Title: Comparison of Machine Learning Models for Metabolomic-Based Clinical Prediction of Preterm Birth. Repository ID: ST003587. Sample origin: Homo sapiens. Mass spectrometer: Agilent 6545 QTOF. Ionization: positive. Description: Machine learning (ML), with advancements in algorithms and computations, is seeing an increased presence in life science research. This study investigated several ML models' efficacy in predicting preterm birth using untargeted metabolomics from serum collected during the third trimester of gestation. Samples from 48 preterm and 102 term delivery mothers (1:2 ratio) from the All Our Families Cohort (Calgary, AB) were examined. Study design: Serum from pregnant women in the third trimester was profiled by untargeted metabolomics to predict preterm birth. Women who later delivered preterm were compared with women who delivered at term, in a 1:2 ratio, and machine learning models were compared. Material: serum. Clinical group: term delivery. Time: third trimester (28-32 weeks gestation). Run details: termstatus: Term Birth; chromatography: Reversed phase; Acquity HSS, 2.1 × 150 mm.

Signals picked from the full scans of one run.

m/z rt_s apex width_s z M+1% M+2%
289.177 520 3.3e2 3 - - -
121.967 520 3.2e2 2 - - -
143.959 521 3.7e2 13 - - -
86.517 521 3.5e2 3 - - -
263.161 521 3.3e2 3 - - -
221.151 522 1.5e3 10 - - -
447.273 522 5.9e2 14 - - -
271.190 522 6.6e2 3 - - -
164.078 522 4.6e2 2 - - -
333.202 522 3.8e2 3 - - -
351.215 522 3.4e2 4 - - -
184.591 522 8.2e2 4 - - -
345.203 522 6.1e2 4 - - -
469.287 522 4.1e2 9 - - -
257.174 522 7.9e2 4 - - -
258.279 522 5.0e2 9 - - -
327.156 522 4.6e2 3 - - -
111.020 523 3.0e2 5 - - -
200.107 523 1.2e3 3 - - -
549.344 523 4.1e2 10 - - -
363.177 524 1.1e3 4 - - -
69.994 524 3.7e2 5 - - -
664.422 524 3.6e2 6 - - -
235.167 524 5.6e2 6 - - -
527.328 524 4.0e2 11 - - -
324.216 524 3.8e2 3 - - -
82.022 524 3.5e2 6 - - -
195.583 525 1.3e3 4 2 23 -
293.173 525 4.7e2 3 - - -
309.160 525 1.9e3 3 1 18 -
105.953 525 3.3e2 13 - - -
304.299 526 5.5e2 5 - - -
622.420 526 5.3e2 8 - - -
403.247 526 6.3e2 14 2 53 -
739.479 526 3.6e2 8 - - -
242.284 526 3.3e2 4 - - -
425.260 526 5.6e2 15 - - -
92.503 527 3.7e2 13 - - -
237.146 527 4.6e2 4 - - -
505.316 527 3.8e2 10 - - -
86.517 527 3.8e2 10 - - -
621.417 528 1.7e3 8 - - -
140.961 528 3.0e2 3 - - -
398.240 528 1.6e3 3 1 19 -
295.153 528 6.1e2 4 - - -
369.226 528 3.9e2 3 - - -
329.229 528 9.3e2 5 - - -
407.182 528 8.8e2 4 - - -
386.253 528 7.2e2 4 - - -
351.215 528 6.3e2 5 - - -
313.164 528 5.7e2 4 - - -
426.299 528 4.4e2 5 - - -
323.146 528 3.4e2 4 - - -
468.307 529 4.5e2 3 - - -
279.193 529 3.4e2 6 - - -
269.172 529 3.0e2 2 - - -
381.234 529 7.7e2 13 - - -
695.453 529 6.9e2 12 - - -
453.245 529 6.3e2 3 - - -
431.261 529 3.4e2 3 - - -
357.202 530 4.7e2 3 - - -
347.218 530 3.8e2 2 - - -
163.586 530 8.9e2 3 - - -
415.210 530 4.9e2 3 - - -
331.141 530 4.9e2 2 - - -
172.169 531 1.5e3 4 - - -
453.169 531 3.5e2 3 - - -
339.213 531 1.1e3 4 1 31 -
233.587 531 6.2e2 4 - - -
160.562 531 5.8e2 3 - - -
432.251 531 3.7e2 3 - - -
181.076 531 3.6e2 3 - - -
425.148 531 3.3e2 2 - - -
652.430 533 4.3e2 9 - - -
274.180 533 3.8e2 3 - - -
296.162 533 6.2e2 5 - - -
449.213 534 3.3e2 3 - - -
651.427 534 1.1e3 12 - - -
219.898 534 4.1e2 6 - - -
90.976 534 3.0e2 3 - - -
99.003 534 4.3e2 6 - - -
542.332 534 3.9e2 12 - - -
363.177 535 4.1e2 5 - - -
319.187 535 7.0e2 11 - - -
69.994 535 3.9e2 12 - - -
267.192 535 3.1e2 3 - - -
325.161 535 5.3e2 9 - - -
267.156 535 3.6e2 3 - - -
291.192 535 3.3e2 2 - - -
247.167 536 1.3e3 5 - - -
251.197 536 6.9e2 5 - - -
276.195 536 6.8e2 3 - - -
351.177 536 3.4e2 5 - - -
140.068 536 8.5e2 6 - - -
281.209 536 6.3e2 4 - - -
323.146 536 5.7e2 5 - - -
341.156 536 5.3e2 4 - - -
497.270 536 1.5e3 4 1 24 -
157.083 536 7.8e2 111 - - -
569.328 536 5.7e2 2 - - -
411.202 536 4.9e2 2 - - -
112.966 536 4.0e2 71 - - -
285.145 536 3.3e2 3 - - -
353.192 536 3.1e2 4 - - -
271.086 537 1.5e3 4 - - -
278.208 537 1.3e3 4 - - -
215.095 537 4.8e2 4 - - -
297.110 537 3.7e2 3 - - -
235.166 537 3.3e2 6 - - -
293.171 537 3.2e2 4 - - -
380.255 537 6.4e2 8 - - -
92.006 537 3.5e2 2 - - -
311.146 537 3.4e2 3 - - -
607.401 538 1.6e3 11 1 25 -
241.177 538 1.4e3 4 - - -
465.245 538 5.3e2 3 - - -
209.190 538 7.2e2 3 - - -
142.976 538 4.7e2 69 - - -
520.321 539 5.5e2 11 - - -
323.153 539 3.8e2 2 - - -
602.446 539 3.2e2 5 - - -
395.229 539 5.7e2 3 - - -
234.148 539 5.7e2 4 - - -
473.264 540 4.0e2 3 - - -
281.138 540 3.9e2 3 - - -
495.830 540 3.5e2 7 - - -
119.086 540 1.1e3 4 - - -
494.252 540 1.1e3 3 1 35 -
135.081 540 3.7e2 2 - - -
498.809 540 3.5e2 8 - - -
514.315 540 9.0e2 5 1 38 -
227.083 540 8.1e2 4 - - -
558.420 541 3.9e2 10 - - -
285.203 541 3.4e2 2 - - -
116.971 541 3.3e2 3 - - -
187.586 541 7.3e2 3 - - -
330.336 541 3.8e2 4 - - -
563.375 541 1.8e3 10 - - -
295.189 541 1.1e3 3 - - -
253.630 541 1.0e3 4 - - -
490.289 542 1.2e3 4 1 30 -
323.158 542 4.3e2 5 - - -
90.976 542 3.0e2 4 - - -
569.328 542 5.7e2 3 - - -
564.378 542 4.8e2 12 - - -
186.186 542 3.1e2 3 - - -
476.295 543 9.8e2 12 - - -
498.307 543 6.2e2 12 - - -
619.401 544 3.7e2 7 - - -
99.003 544 3.0e2 8 - - -
176.143 544 1.2e3 5 - - -
290.208 545 3.1e2 2 - - -
476.796 545 4.7e2 13 - - -
219.898 545 3.5e2 6 - - -
121.088 545 3.4e2 2 - - -
547.344 545 4.4e2 7 - - -
279.192 545 3.9e2 7 - - -
473.817 546 4.4e2 11 - - -
275.161 546 3.9e2 7 - - -
121.966 546 3.7e2 2 - - -
122.096 546 7.0e2 7 - - -
454.282 547 1.1e3 12 2 48 -
451.804 547 5.7e2 11 - - -
251.163 547 5.5e2 3 - - -
190.159 547 1.2e3 6 - - -
323.147 547 3.4e2 4 - - -
307.224 548 5.9e2 7 - - -
274.180 548 4.9e2 3 - - -
198.602 548 4.6e2 3 - - -
497.270 548 4.0e2 4 - - -
514.393 548 3.9e2 9 - - -
292.190 548 3.4e2 2 - - -
335.218 549 4.6e2 11 - - -
140.962 549 3.6e2 13 - - -
277.199 549 3.4e2 2 - - -
494.322 549 7.4e2 4 - - -
432.770 549 6.9e2 13 - - -
425.213 550 7.5e2 5 - - -
98.961 550 3.0e2 7 - - -
540.305 550 6.5e2 4 - - -
518.323 550 1.6e3 4 - - -
432.268 550 1.5e3 12 - - -
329.207 550 4.0e2 4 - - -
278.639 551 6.9e2 4 - - -
476.325 551 5.2e2 9 - - -
105.954 551 3.5e2 11 - - -
495.189 552 5.0e2 4 - - -
429.791 552 4.8e2 13 - - -
542.323 553 1.2e3 4 1 31 -
324.141 553 6.5e2 4 - - -
235.166 553 4.8e2 16 - - -
564.304 553 4.7e2 4 - - -
90.976 553 3.2e2 6 - - -
365.171 553 1.6e3 4 1 18 -
242.117 553 1.0e3 4 2 33 -
427.269 553 4.1e2 3 - - -
470.367 553 3.6e2 7 - - -
445.278 553 9.4e2 4 - - -
797.521 553 4.8e2 10 - - -
462.304 553 3.9e2 3 - - -
290.638 554 6.7e2 4 - - -
483.224 554 3.2e2 1 - - -
410.256 554 1.5e3 12 - - -
293.208 554 5.5e2 10 - - -
415.210 554 3.6e2 4 - - -
319.187 554 4.0e2 4 - - -
112.966 555 3.9e2 17 - - -
356.279 555 3.2e2 2 - - -
397.255 555 1.3e3 3 1 21 -
407.778 555 5.0e2 11 - - -
439.229 556 1.7e3 3 1 19 -
511.286 556 6.8e2 5 - - -
410.757 556 5.8e2 13 - - -
227.201 557 1.8e3 4 - - -
753.495 557 6.6e2 12 1 44 -
593.367 557 5.8e2 11 - - -
92.503 557 3.4e2 4 - - -
219.898 557 3.3e2 8 - - -
571.355 557 5.5e2 13 - - -
388.243 557 1.3e3 11 2 41 -
91.007 557 8.2e2 183 - - -
305.208 558 9.8e2 5 - - -
279.098 558 6.8e2 4 - - -
295.189 558 4.8e2 4 - - -
69.994 558 4.0e2 18 - - -
351.156 558 3.4e2 2 - - -
568.877 558 3.0e2 9 - - -
571.856 559 4.1e2 8 - - -
549.341 559 7.8e2 14 2 61 -
680.462 559 3.3e2 6 - - -
121.966 560 3.1e2 9 - - -
431.297 560 1.7e3 6 1 23 -
105.953 561 3.3e2 3 - - -
679.459 561 1.0e3 9 - - -
140.961 561 3.3e2 9 - - -
366.229 561 6.0e2 10 - - -
383.166 561 5.7e2 8 - - -
710.472 562 4.9e2 11 - - -
546.863 562 4.9e2 12 - - -
365.171 562 1.3e3 4 - - -
704.513 563 3.7e2 6 - - -
92.503 563 3.4e2 5 - - -
453.166 563 3.3e2 5 - - -
709.469 563 1.4e3 11 - - -
415.210 564 6.1e2 7 - - -
511.287 564 5.8e2 4 - - -
353.229 564 4.1e2 4 - - -
527.328 564 1.1e3 11 - - -
170.096 564 4.5e2 3 - - -
274.180 565 1.5e3 3 - - -
439.265 566 3.1e2 2 - - -
178.088 566 1.2e3 3 - - -
439.229 566 9.7e2 3 1 28 -
291.156 566 8.1e2 3 - - -
336.194 566 7.8e2 3 - - -
393.122 566 5.3e2 3 - - -
234.185 566 4.2e2 2 - - -
483.255 566 3.7e2 3 - - -
298.177 566 1.3e3 3 - - -
366.164 566 1.2e3 3 1 32 -
259.168 566 1.2e3 5 - - -
378.158 566 8.1e2 4 - - -
527.830 566 7.3e2 12 - - -
228.101 566 4.8e2 3 - - -
524.851 566 4.4e2 13 - - -
220.133 567 7.6e2 4 - - -
217.159 567 6.3e2 3 - - -
573.365 567 4.2e2 2 - - -
360.147 567 8.5e2 4 - - -
391.187 567 7.2e2 4 - - -
227.101 567 4.7e2 3 - - -
105.953 567 3.5e2 21 - - -
666.445 567 6.6e2 9 - - -
329.208 567 5.6e2 7 - - -
660.487 567 4.2e2 9 - - -
325.175 567 3.1e2 4 - - -
485.146 568 1.2e3 4 - - -
305.208 568 9.5e2 8 - - -
367.208 568 6.6e2 4 - - -
295.188 568 3.7e2 6 - - -
505.315 568 1.5e3 12 2 51 -
478.292 568 4.2e2 3 - - -
665.443 569 1.9e3 11 - - -
332.330 569 7.1e2 5 - - -
502.837 569 6.2e2 15 2 63 -
247.167 569 3.4e2 13 - - -
121.966 569 3.3e2 6 - - -
100.075 569 3.0e2 7 - - -
117.959 569 7.2e2 193 - - -
372.346 569 3.4e2 3 - - -
92.503 569 3.4e2 4 - - -
336.165 569 3.1e2 2 - - -
116.971 570 3.9e2 2 - - -
111.020 570 3.6e2 11 - - -
249.182 571 1.5e3 5 - - -
215.582 571 3.6e2 3 - - -
277.177 571 3.0e2 5 - - -
481.326 571 5.4e2 10 - - -
359.218 571 1.1e3 4 - - -
332.137 571 7.7e2 3 - - -
317.172 572 5.1e2 3 - - -
319.224 572 4.7e2 17 - - -
310.156 572 3.6e2 2 - - -
341.208 572 3.3e2 2 - - -
483.804 572 8.6e2 12 2 34 -
279.156 572 1.1e3 4 - - -
622.419 572 6.1e2 12 - - -
480.825 573 9.5e2 11 - - -
483.303 573 1.7e3 11 - - -
616.461 573 4.7e2 12 - - -
200.201 574 5.6e2 4 - - -
644.401 574 3.4e2 10 - - -
209.153 574 4.5e2 4 - - -
357.278 575 7.3e2 3 - - -
622.890 575 3.9e2 11 - - -
482.323 575 7.5e2 5 - - -
90.947 575 3.4e2 3 - - -
458.811 575 9.6e2 12 - - -
566.320 575 7.2e2 5 1 34 -
291.646 576 1.0e3 4 - - -
461.791 576 1.0e3 12 - - -
383.167 576 5.2e2 8 - - -
347.160 577 9.4e2 4 - - -
168.577 577 5.6e2 3 - - -
459.313 577 4.8e2 10 - - -
600.878 577 4.7e2 15 - - -
622.389 578 6.2e2 11 - - -
307.224 578 3.2e2 4 - - -
481.276 578 4.8e2 3 - - -
142.976 578 3.3e2 5 - - -
285.101 578 5.3e2 3 - - -
485.309 578 4.7e2 6 - - -
258.624 578 8.3e2 4 - - -
359.218 578 3.9e2 3 - - -
311.145 578 3.6e2 8 - - -
605.385 578 3.6e2 6 - - -
367.172 578 3.5e2 4 - - -
600.376 579 8.8e2 11 - - -
437.300 579 4.5e2 9 - - -
335.218 579 3.8e2 6 - - -
500.273 579 1.1e3 3 - - -
179.106 579 7.2e2 3 - - -
284.331 579 6.3e2 14 - - -
363.177 579 5.0e2 3 - - -
572.435 579 4.6e2 10 - - -
92.503 579 4.4e2 12 - - -
527.306 579 3.4e2 5 - - -
367.208 579 3.2e2 2 - - -
291.232 579 1.0e3 4 - - -
855.562 579 4.2e2 11 - - -
428.285 579 3.8e2 5 - - -
112.966 580 3.4e2 17 - - -
271.138 580 5.9e2 6 - - -
347.218 580 4.5e2 7 - - -
597.898 580 4.0e2 8 - - -
61.508 580 3.3e2 4 - - -
436.799 580 9.0e2 11 - - -
524.273 580 5.9e2 4 - - -
270.622 580 4.3e2 2 - - -
503.320 581 3.1e2 3 - - -
116.971 581 3.1e2 11 - - -
303.646 582 3.6e2 5 - - -
568.337 583 1.5e3 5 1 33 -
578.363 583 9.5e2 15 2 63 -
200.201 583 7.9e2 4 - - -
621.280 583 4.3e2 4 - - -
590.320 583 1.2e3 3 1 26 -
287.131 583 1.1e3 5 - - -
604.291 583 1.0e3 5 1 31 -
548.298 583 3.5e2 2 - - -
547.296 583 3.1e2 1 - - -
539.312 583 1.8e3 4 2 69 -
610.307 583 1.5e3 4 1 29 -
288.633 583 1.4e3 7 2 42 -
289.631 583 7.6e2 4 2 39 -
558.293 583 5.3e2 3 - - -
801.985 583 3.6e2 2 2 105 -
627.297 584 1.0e3 4 1 45 -
287.633 584 9.8e2 5 - - -
600.278 584 4.8e2 4 - - -
550.302 584 3.6e2 2 - - -
551.311 584 7.3e2 4 2 72 -
619.256 584 3.6e2 5 - - -
414.786 584 6.3e2 14 - - -
812.539 584 3.1e2 4 - - -
448.289 585 3.8e2 3 - - -
300.633 585 3.7e2 5 - - -
347.181 585 3.5e2 3 - - -
299.218 585 5.5e2 5 - - -
575.885 585 5.3e2 14 2 66 -
292.148 586 1.2e3 5 - - -
811.536 586 7.5e2 8 - - -
255.175 586 3.7e2 3 - - -
556.349 586 1.4e3 11 - - -
553.871 586 6.9e2 11 - - -
236.221 586 4.3e2 3 - - -
219.195 587 9.5e2 4 - - -
291.192 587 5.6e2 12 - - -
339.192 587 3.5e2 3 - - -
417.263 587 1.9e3 13 2 41 -
